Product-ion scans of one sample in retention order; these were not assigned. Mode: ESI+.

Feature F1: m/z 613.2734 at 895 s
strong (>30%): 437.2353 438.2401
medium (5-30%): 438.3057 439.2383 613.2643
weak (<5%): 136.0804 366.1812 549.8850 555.7280 604.5117

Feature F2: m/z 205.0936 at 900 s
strong (>30%): 205.0918
medium (5-30%): 100.9915 139.0494 145.0177 156.9782 161.0658 184.9740 189.0418
weak (<5%): 147.9646 188.0014

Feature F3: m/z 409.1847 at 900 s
strong (>30%): 409.1804
medium (5-30%): 84.0004 274.2103 300.8909 350.3807 351.8895 358.3296 368.8814 394.9813 404.6810

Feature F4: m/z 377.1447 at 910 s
strong (>30%): 377.1391
medium (5-30%): 263.8805 291.8552 319.1359 320.8878 325.8826 329.8827 336.8987 336.9518 354.8800

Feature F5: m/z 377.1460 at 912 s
strong (>30%): 319.1353 377.1430
medium (5-30%): 261.1316
weak (<5%): 262.1379 273.9503 301.1314 305.8416 319.1862 320.1364 321.1405

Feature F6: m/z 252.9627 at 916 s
strong (>30%): 198.9284 216.9406 234.9496
medium (5-30%): 200.9282 203.9121 204.9118 208.1039 213.9259 236.9577 252.9631

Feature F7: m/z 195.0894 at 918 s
strong (>30%): 146.0396 168.0531 195.0857
medium (5-30%): 117.0395 138.0631 138.9561 139.0513 145.0147 155.0411 159.0515

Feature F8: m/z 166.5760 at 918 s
strong (>30%): 98.9603 101.0401 107.9592 109.8951 142.0316 148.0536 155.0628 156.9718 158.0743 164.9820

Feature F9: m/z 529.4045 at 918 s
strong (>30%): 340.2689 358.2684 359.2716 413.3118 487.3427
medium (5-30%): 418.2912 429.3329 474.8141 488.3556 506.8120

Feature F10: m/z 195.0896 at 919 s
strong (>30%): 168.0542
medium (5-30%): 133.0344 138.9603 145.0155 146.0419 155.0476 156.9658 159.0491 174.9742 195.0871

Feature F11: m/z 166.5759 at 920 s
strong (>30%): 115.9686 116.0478 125.9835 134.0411 134.9819 135.0446 136.0544 148.0543 155.0609 163.0652

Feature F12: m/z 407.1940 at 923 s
strong (>30%): 407.1891
medium (5-30%): 191.0779 268.9161 336.8857 337.1192 340.1375 349.1721 350.8649 369.3304 394.4641

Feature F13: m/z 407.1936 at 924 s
strong (>30%): 349.1800 407.1877
weak (<5%): 229.1563 252.8840 320.8658 320.8952 339.8438 350.1886 351.1817 368.8793

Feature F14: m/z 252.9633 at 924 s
strong (>30%): 216.9386 234.9507
medium (5-30%): 185.9037 198.9296 200.9432 212.9233 218.9338 221.9308 232.9248 236.9570

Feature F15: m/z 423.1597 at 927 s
strong (>30%): 423.1586
medium (5-30%): 145.0159 189.0448 233.0688 247.0862 277.1015 321.1133 336.2110 350.9245 365.1563

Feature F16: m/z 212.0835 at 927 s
strong (>30%): 161.0685 212.0815
medium (5-30%): 115.9715 124.9732 133.9783 142.9843 168.0586 183.0759 184.0751 189.0492

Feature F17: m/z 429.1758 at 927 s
strong (>30%): 429.1703
medium (5-30%): 230.0422 239.0842 257.1275 356.8711 361.1754 367.8534 368.8645 396.8536 414.8606

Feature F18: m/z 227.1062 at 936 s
strong (>30%): 227.1041
medium (5-30%): 145.0191 174.9833 184.9690 189.0392 191.9464 200.9426 205.0897 205.9339 207.9914

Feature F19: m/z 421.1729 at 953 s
strong (>30%): 363.1617 364.1710
medium (5-30%): 303.8317 305.1504 307.1641 325.8968 335.3399 354.8529 359.8816 388.8292

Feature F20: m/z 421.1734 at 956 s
strong (>30%): 363.1641 421.1678
medium (5-30%): 305.1574 364.1630
weak (<5%): 306.1634 311.8826 365.1622 369.3952 375.1541 385.8560

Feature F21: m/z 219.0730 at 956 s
strong (>30%): 219.0715
medium (5-30%): 126.0440 133.0192 139.0521 155.0548 168.0531 181.0635 188.9758 189.0429 190.0680

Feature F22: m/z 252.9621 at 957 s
strong (>30%): 198.9297 216.9375 234.9524
medium (5-30%): 180.9198 194.9044 195.9108 214.9162 230.9304 236.9407 252.9621

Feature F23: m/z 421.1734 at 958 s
strong (>30%): 363.1632 421.1678
medium (5-30%): 305.1570 364.1668
weak (<5%): 306.1603 319.1323 345.1458 365.1681 366.1690 375.1655

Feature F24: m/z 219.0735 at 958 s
strong (>30%): 219.0710
medium (5-30%): 101.0002 137.0373 139.0523 146.0436 159.0356 161.0636 168.0530 181.0624 190.0681

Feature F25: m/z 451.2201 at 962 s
strong (>30%): 393.2094 451.2162
medium (5-30%): 376.8376 392.8246 394.2087 395.1986 414.8700
weak (<5%): 294.9127 378.8391 448.1764

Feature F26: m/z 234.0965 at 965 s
strong (>30%): 216.9406 234.0934
medium (5-30%): 139.0518 159.0384 161.0664 182.9389 183.0774 196.0818 198.9284 212.0830

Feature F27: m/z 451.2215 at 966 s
strong (>30%): 393.2112 451.2155
medium (5-30%): 394.2123
weak (<5%): 349.1786 395.2135

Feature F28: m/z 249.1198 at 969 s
strong (>30%): 249.1172
medium (5-30%): 145.0175 152.0570 161.0661 189.0421 205.0893 207.0502 216.9418 227.0975 233.0658

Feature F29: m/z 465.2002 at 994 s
strong (>30%): 407.1875 465.1943
medium (5-30%): 349.1822 408.1922
weak (<5%): 374.8365 383.3764 389.1945 409.2004 410.8422 446.8424

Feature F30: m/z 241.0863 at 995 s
strong (>30%): 241.0835
medium (5-30%): 130.0484 139.0450 168.0568 181.0623 190.0695 203.0733 212.0802 212.9244 230.9254

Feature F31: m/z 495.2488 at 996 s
strong (>30%): 437.2362
medium (5-30%): 318.8731 376.2356 378.8461 398.2357 438.2494 465.1095 470.8338 478.1351 487.5449

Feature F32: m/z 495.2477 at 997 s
strong (>30%): 437.2345 495.2426
medium (5-30%): 438.2394
weak (<5%): 324.8936 345.1516 359.8726 378.9014 389.1985 412.1622 493.4673

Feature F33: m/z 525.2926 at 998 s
strong (>30%): 525.2870
weak (<5%): 239.9339 266.8853 400.8265 409.8202 410.8310 444.2871 460.4775 479.8232 492.8365

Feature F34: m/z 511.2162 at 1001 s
strong (>30%): 145.0159 233.0644 277.0901 348.0252 383.1777 390.1873 409.1593 417.1129 463.8026 509.1702

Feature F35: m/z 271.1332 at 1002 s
strong (>30%): 271.1303
medium (5-30%): 139.0498 165.9620 189.0453 195.9117 205.0933 227.1025 233.0670 249.1143 251.9033

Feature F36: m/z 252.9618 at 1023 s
strong (>30%): 198.9271 216.9400 234.9503
medium (5-30%): 185.9032 199.9291 200.9265 203.9168 217.9365 236.9395 252.9608

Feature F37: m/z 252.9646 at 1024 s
strong (>30%): 198.9308 216.9392 234.9516
medium (5-30%): 145.9481 163.9726 194.9118 222.9228 230.9295 235.9570 236.9467

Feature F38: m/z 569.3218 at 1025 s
strong (>30%): 110.0827 358.2349 383.9482 391.9520 420.4648 513.4590 516.7821 533.5088 562.2463 563.2509

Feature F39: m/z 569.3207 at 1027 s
strong (>30%): 569.3137
weak (<5%): 314.8421 379.1021 401.1409 436.7843 507.8257 518.3906 545.2183 547.0441 551.0924

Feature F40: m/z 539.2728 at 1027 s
strong (>30%): 539.2648
medium (5-30%): 392.8257 428.8528 446.8606 464.8773 480.4749 481.2660 482.2717 498.4858 507.4989

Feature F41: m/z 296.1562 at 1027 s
strong (>30%): 296.1541
medium (5-30%): 176.0902 214.9153 230.9389 249.9051 250.9331 254.1185 269.9862 276.8982 280.0947

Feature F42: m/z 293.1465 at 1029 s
strong (>30%): 144.0860 160.0631 184.9444 222.9232 246.0326 249.1106 251.0865 256.8195 269.0873 276.9038

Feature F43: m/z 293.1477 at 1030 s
strong (>30%): 161.0614 174.0837 183.0726 189.0403 205.0938 207.0536 230.9272 233.0658 249.1218 271.1326

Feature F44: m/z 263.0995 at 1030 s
strong (>30%): 115.0087 146.0381 161.0650 168.0549 189.0378 190.0665 212.0814 225.0873 234.0936 244.9263

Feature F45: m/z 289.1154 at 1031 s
strong (>30%): 171.0326 189.0426 202.9045 202.9621 203.9565 212.0794 233.0730 250.9068 255.9980 268.8830

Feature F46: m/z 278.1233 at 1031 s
strong (>30%): 216.9435 234.9532 278.1219
medium (5-30%): 146.0407 168.0620 180.9454 183.0834 198.9355 227.1036 257.9696

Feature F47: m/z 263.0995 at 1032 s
strong (>30%): 263.0981
medium (5-30%): 137.0371 161.0650 168.0559 189.0329 203.0778 212.0766 225.0861 234.1007 240.0801

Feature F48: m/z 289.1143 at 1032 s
strong (>30%): 289.1114
medium (5-30%): 189.0433 229.0720 233.0732 251.0789 254.8871 258.9128 259.1089 263.1064 277.1007

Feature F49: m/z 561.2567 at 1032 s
strong (>30%): 561.2486
medium (5-30%): 367.8643 389.6728 392.6572 395.7597 399.1048 412.0689 448.4200 449.5195 474.0745

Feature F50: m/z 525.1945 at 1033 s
strong (>30%): 525.1982
medium (5-30%): 379.4544 391.2047 422.1095 460.9637 475.0358 481.1781 490.4812 498.9940 511.1887

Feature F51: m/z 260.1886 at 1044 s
strong (>30%): 234.9528 260.1864
medium (5-30%): 133.9786 194.9074 198.9291 201.1086 212.9209 216.9398 236.9421 244.9340

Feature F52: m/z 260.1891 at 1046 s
strong (>30%): 194.9080 198.9264 201.1102 214.9100 216.9406 218.9362 230.9320 234.9528 236.9464 244.9331

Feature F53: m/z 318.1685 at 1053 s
strong (>30%): 318.1644
medium (5-30%): 121.0807 157.9296 241.8951 246.9032 249.9113 277.9028 295.0282 315.1630 315.6635

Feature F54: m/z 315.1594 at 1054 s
strong (>30%): 233.0690 258.8952 263.8890 276.9091 294.9145 315.1586
medium (5-30%): 276.9458 277.9004 278.9182 312.9295

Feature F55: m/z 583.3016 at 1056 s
strong (>30%): 428.8381 525.2892 526.2935 534.7767
medium (5-30%): 141.0686 169.0622 235.1017 471.4154 476.3188 527.2933

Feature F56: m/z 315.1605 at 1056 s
strong (>30%): 315.1560
medium (5-30%): 189.0432 233.0706 258.8903 276.8986 277.0869 286.8906 293.1339 293.9022 294.9182

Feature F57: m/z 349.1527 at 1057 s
strong (>30%): 326.1453
medium (5-30%): 233.0680 234.0651 251.0830 252.0718 269.9154 318.1608 327.1519 330.3896 349.1525

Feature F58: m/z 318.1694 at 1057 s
strong (>30%): 318.1656
medium (5-30%): 315.6567 316.1577
weak (<5%): 223.9245 232.9440 233.0674 252.9155 269.9250 281.9109 290.9007

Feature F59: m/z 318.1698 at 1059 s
strong (>30%): 318.1653
medium (5-30%): 315.6582
weak (<5%): 223.9256 232.9507 242.8960 251.9236 256.0520 288.8967 301.2414 316.1632

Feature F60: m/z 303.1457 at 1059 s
strong (>30%): 303.1432
weak (<5%): 141.0452 204.0815 227.0902 227.8794 233.0806 253.9236 260.9210 263.8944 286.9199

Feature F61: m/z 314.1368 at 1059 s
strong (>30%): 314.1328
medium (5-30%): 189.0439 196.0855 233.0723 249.1101 258.8934 276.9086 294.9145 295.9262 312.1301

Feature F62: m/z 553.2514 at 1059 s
strong (>30%): 495.2446 553.2442
medium (5-30%): 408.3682 437.2440 479.7923 486.0967 496.2409 496.5495
weak (<5%): 380.6558 497.2385

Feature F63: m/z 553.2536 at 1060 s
strong (>30%): 495.2383 553.2478
medium (5-30%): 437.2469 496.2480
weak (<5%): 115.9773 301.1175 420.9178 438.2457 455.8050 489.4760

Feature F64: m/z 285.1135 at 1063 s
strong (>30%): 139.0523 146.0414 159.0467 183.0675 233.8993 256.1049 262.1042 269.9168 277.1013 283.1230

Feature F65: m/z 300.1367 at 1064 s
strong (>30%): 300.1341
medium (5-30%): 137.0355 146.0446 159.0484 194.9076 212.9210 227.1132 230.9351 242.9149 290.8984

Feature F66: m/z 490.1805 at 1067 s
strong (>30%): 183.0472 225.0928 314.1421 490.1760
medium (5-30%): 184.0539 193.1227 315.1518 410.8443 428.8481 446.8653

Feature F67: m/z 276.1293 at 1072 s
strong (>30%): 198.9294 216.9385 234.9515
medium (5-30%): 180.9451 235.9534 239.9629 243.9184 252.9624 257.9682 276.1255

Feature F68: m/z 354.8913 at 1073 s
strong (>30%): 151.0763 206.1179
medium (5-30%): 150.0661 158.0732 165.0890 174.0687 189.0909 190.0864 296.1406 327.1608

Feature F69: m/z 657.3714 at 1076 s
strong (>30%): 657.3674
medium (5-30%): 467.8358 508.9733 517.3138 558.7966 570.8306 598.7080 618.6804 655.8425

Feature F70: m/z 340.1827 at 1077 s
strong (>30%): 340.1788
medium (5-30%): 151.0711 189.0921 192.0975 245.8861 263.8697 272.8767 290.8968 320.8972 329.8912

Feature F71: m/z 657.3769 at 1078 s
strong (>30%): 332.8652 399.1923 430.7599 563.4355 564.0917 590.7452 616.2028 628.0920 629.9070

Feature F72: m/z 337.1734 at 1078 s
strong (>30%): 258.9018 276.9060 277.0983 281.8936 290.9022 294.9140 301.9181 337.1720
medium (5-30%): 312.9254 315.1422

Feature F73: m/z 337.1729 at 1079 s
strong (>30%): 258.8942 269.9137 276.9134 288.8940 290.9022 294.9090 306.8998 317.9300 337.1692
medium (5-30%): 233.0718

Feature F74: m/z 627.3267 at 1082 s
strong (>30%): 129.1012 184.1126 185.0958 389.8651 449.7388 488.2561 523.4410 527.7116 569.3070 570.3275

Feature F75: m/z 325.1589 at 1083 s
strong (>30%): 325.1559
medium (5-30%): 146.0590 198.9115 234.9046 246.8782 249.8987 285.2855 290.8972 291.8831 299.9026

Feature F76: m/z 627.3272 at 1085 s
strong (>30%): 627.3195
medium (5-30%): 569.3185
weak (<5%): 257.1859 489.2756 511.4476 525.2481 569.4193 570.3196 571.3290 573.7345

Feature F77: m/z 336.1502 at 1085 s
strong (>30%): 336.1457
medium (5-30%): 160.8160 255.1367 276.9078 278.9116 288.8906 290.8962 294.9135 312.9337 334.1356

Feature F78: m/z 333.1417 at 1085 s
strong (>30%): 333.1389
medium (5-30%): 233.0601 258.8938 276.9111 277.0960 294.9186 296.2179 299.9309 312.9333 317.9354

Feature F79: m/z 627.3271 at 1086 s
strong (>30%): 627.3221
medium (5-30%): 569.3157
weak (<5%): 271.2846 464.3034 518.6939 525.2953 570.3093 571.3395 618.8634 624.6983

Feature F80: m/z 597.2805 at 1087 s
strong (>30%): 539.2679 597.2728
medium (5-30%): 367.1400 385.7541 417.8478 425.8459 481.2615 502.5438 540.2633 595.3851

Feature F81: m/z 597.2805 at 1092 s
strong (>30%): 597.2746
medium (5-30%): 539.2643 540.2653
weak (<5%): 478.4646 481.2643 495.2374 539.3729 541.2755 542.2488 592.0903

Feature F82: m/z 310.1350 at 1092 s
strong (>30%): 147.0409 222.9328 251.9062 258.9001 268.9083 272.8876 276.9017 290.8923 294.9181 299.8950

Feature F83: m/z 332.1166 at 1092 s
strong (>30%): 332.1151
medium (5-30%): 192.1038 276.9037 281.8972 281.9287 290.9015 308.8938 326.2492 329.1139 330.1106

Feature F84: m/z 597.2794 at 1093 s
strong (>30%): 597.2707
medium (5-30%): 539.2631 540.2684
weak (<5%): 407.2033 433.2174 481.2737 484.4100 495.2474 532.7737 541.3514

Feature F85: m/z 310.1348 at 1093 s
strong (>30%): 276.9100 310.1324
medium (5-30%): 236.8974 249.9003 260.9212 269.9321 270.9246 286.9310 307.1286 308.1264

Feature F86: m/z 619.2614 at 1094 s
strong (>30%): 428.8547 449.3795 490.7491 497.2047 512.9000 528.0988 540.0025 561.2532 562.2471 617.2396

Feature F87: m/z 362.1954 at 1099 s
strong (>30%): 362.1922
medium (5-30%): 254.8859 290.8924 296.8958 297.8900 298.9238 305.3652 320.8925 329.8704 334.2048

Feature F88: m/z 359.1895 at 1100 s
strong (>30%): 240.1124 290.8997 291.9004 296.8752 311.2226 322.8721 324.9330 329.8871 334.8375 344.8943

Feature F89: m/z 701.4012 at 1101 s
strong (>30%): 524.8215 601.2404 634.7612 698.0107

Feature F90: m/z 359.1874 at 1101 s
strong (>30%): 206.1142 218.0945 245.9035 271.9231 282.8754 288.8969 290.8976 296.2249 299.8956 320.8792

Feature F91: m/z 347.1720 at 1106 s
strong (>30%): 347.1704
medium (5-30%): 184.0018 186.9068 186.9286 235.9042 241.0126 243.7332 251.9109 284.8424 300.9021

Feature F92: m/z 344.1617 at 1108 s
strong (>30%): 139.0593 159.0483 278.1173 292.8602 316.8946 344.1626
medium (5-30%): 130.0437 268.9057 293.8886 321.8736

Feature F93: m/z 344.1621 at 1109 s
strong (>30%): 168.0537 344.1598
medium (5-30%): 144.8673 159.0538 203.0858 225.0783 237.0232 252.8648 299.8937 311.8611

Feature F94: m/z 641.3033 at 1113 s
strong (>30%): 641.2972
medium (5-30%): 258.1265 410.8306 411.8425 428.8366 544.2200 572.5128 574.7650 583.2829 584.2830

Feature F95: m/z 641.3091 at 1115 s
strong (>30%): 464.8860 583.2944
medium (5-30%): 245.1351 412.8288 413.8462 428.8561 446.8637 483.5839 506.7865 584.2900

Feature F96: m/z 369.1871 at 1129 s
strong (>30%): 247.1063 266.9402 300.8585 307.8680 320.8883 328.1950 336.8739 339.8581 340.4044 354.8842

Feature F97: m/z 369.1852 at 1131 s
strong (>30%): 369.1801
medium (5-30%): 232.9376 312.8975 350.8786 354.8888 366.2260 367.1805
weak (<5%): 320.0273 331.3756 364.8728

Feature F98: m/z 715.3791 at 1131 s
strong (>30%): 715.3692
medium (5-30%): 131.0818 208.0357 384.7080 441.7965 547.3365 603.7039 657.3400 711.3773

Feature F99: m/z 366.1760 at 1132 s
strong (>30%): 146.0454 181.0553 202.9610 252.8931 267.0409 297.8932 327.8744 354.8412 356.4196 366.1780

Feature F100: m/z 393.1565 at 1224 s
strong (>30%): 199.0211
medium (5-30%): 98.9741 110.9753 111.0453 126.9697 151.0754 152.9835 181.0075 184.0018 196.0202

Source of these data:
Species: Homo sapiens
Instrument: maXis
Study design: Metabolomics of human cystic fibrosis lung tissue samples analysed by mass spectrometry.
Material: lung tissue
Clinical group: cystic fibrosis
Method: maXis instrument
Title: CysticFibrosis LungTissue
Keywords: Cysticn Fibrosis, lung
Accession: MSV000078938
